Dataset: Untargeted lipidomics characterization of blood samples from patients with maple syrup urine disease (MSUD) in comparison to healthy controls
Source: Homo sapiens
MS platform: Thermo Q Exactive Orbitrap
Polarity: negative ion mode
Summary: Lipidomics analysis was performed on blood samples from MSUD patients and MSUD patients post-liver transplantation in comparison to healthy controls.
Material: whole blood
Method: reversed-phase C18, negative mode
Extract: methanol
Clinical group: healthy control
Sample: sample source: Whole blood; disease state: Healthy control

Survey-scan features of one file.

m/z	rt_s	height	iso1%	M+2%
315.1930	3	8.2e3	-	-
242.1045	4	9.8e3	-	-
281.1508	4	9.1e3	-	-
287.1614	4	7.3e3	-	-
226.1446	4	1.0e4	-	-
167.0453	4	8.7e3	-	-
306.2522	4	7.6e3	-	-
311.2958	5	9.3e3	-	-
298.1774	5	8.5e3	-	-
273.1463	5	7.8e3	-	-
171.0266	5	6.6e3	-	-
255.2467	5	1.1e4	-	-
346.0561	5	9.1e3	-	-
197.1541	6	8.4e3	-	-
142.9238	6	8.3e3	-	-
255.2219	6	8.2e3	-	-
196.0722	6	8.0e3	-	-
303.1460	7	9.6e3	-	-
162.0551	7	8.0e3	-	-
301.2175	7	8.8e3	-	-
327.1928	7	8.5e3	-	-
221.1213	7	8.4e3	-	-
292.1670	7	6.7e3	-	-
204.9702	7	1.1e4	-	-
133.0759	7	1.1e4	-	-
127.0000	7	8.3e3	-	-
188.1285	8	8.2e3	-	-
262.1309	8	7.3e3	-	-
268.1306	8	1.0e4	-	-
214.0983	8	9.9e3	-	-
155.1067	8	9.1e3	-	-
214.1891	9	9.4e3	-	-
237.9163	9	8.9e3	-	-
215.1286	9	8.6e3	-	-
208.0724	9	7.4e3	-	-
195.0882	9	7.1e3	-	-
255.2470	9	1.1e4	-	-
223.1338	9	9.5e3	-	-
268.1669	9	7.5e3	-	-
166.9743	11	2.2e5	-	-
138.0550	13	2.6e5	-	-
466.9996	15	2.4e5	-	-
563.1838	15	1.3e5	-	-
656.9137	16	2.2e5	-	-
230.9234	16	2.2e5	-	-
243.0391	16	2.2e5	-	-
186.0169	16	2.1e5	-	-
644.9418	16	2.0e5	-	-
664.8177	16	1.9e5	-	-
582.8143	16	1.9e5	-	-
562.9386	16	1.7e5	-	-
352.9210	16	1.4e5	-	-
463.9772	16	1.3e5	-	-
496.9035	16	1.1e5	-	-
804.8129	17	2.5e5	-	-
826.7751	17	2.5e5	-	-
884.8156	17	2.5e5	-	-
886.8141	17	2.4e5	-	-
576.9085	17	2.4e5	-	-
494.8863	17	2.4e5	-	-
624.8313	17	2.3e5	-	-
510.8597	17	2.2e5	-	-
810.8019	17	2.2e5	-	-
754.8902	17	2.1e5	-	-
466.8702	17	1.9e5	-	-
682.9573	17	1.8e5	-	-
852.8676	17	1.7e5	-	-
664.9843	17	1.6e5	-	-
368.8934	17	1.6e5	-	-
592.8624	17	1.6e5	-	-
722.8077	17	1.5e5	-	-
794.8290	17	1.5e5	-	-
730.7947	17	1.4e5	-	-
567.0068	17	1.4e5	-	-
594.8808	17	1.4e5	-	-
306.9817	17	1.2e5	-	-
232.9208	17	1.1e5	-	-
263.0127	17	1.0e5	-	-
480.9328	17	9.6e4	-	-
526.8331	17	9.2e4	-	-
658.9133	17	8.9e4	-	-
610.8562	17	8.6e4	-	-
414.8813	17	7.9e4	-	-
540.9129	18	2.5e5	-	-
556.9437	18	2.5e5	-	-
754.8411	18	2.5e5	-	-
672.8372	18	2.3e5	-	-
227.1010	18	2.2e5	-	-
369.2286	18	2.1e5	-	-
966.8181	18	2.1e5	-	-
420.9329	18	2.0e5	-	-
870.8407	18	2.0e5	-	-
686.8120	18	2.0e5	-	-
376.9065	18	2.0e5	-	-
728.7970	18	1.8e5	-	-
900.7896	18	1.8e5	-	-
842.8311	18	1.8e5	-	-
902.7886	18	1.7e5	-	-
746.8525	18	1.6e5	-	-
646.7937	18	1.6e5	-	-
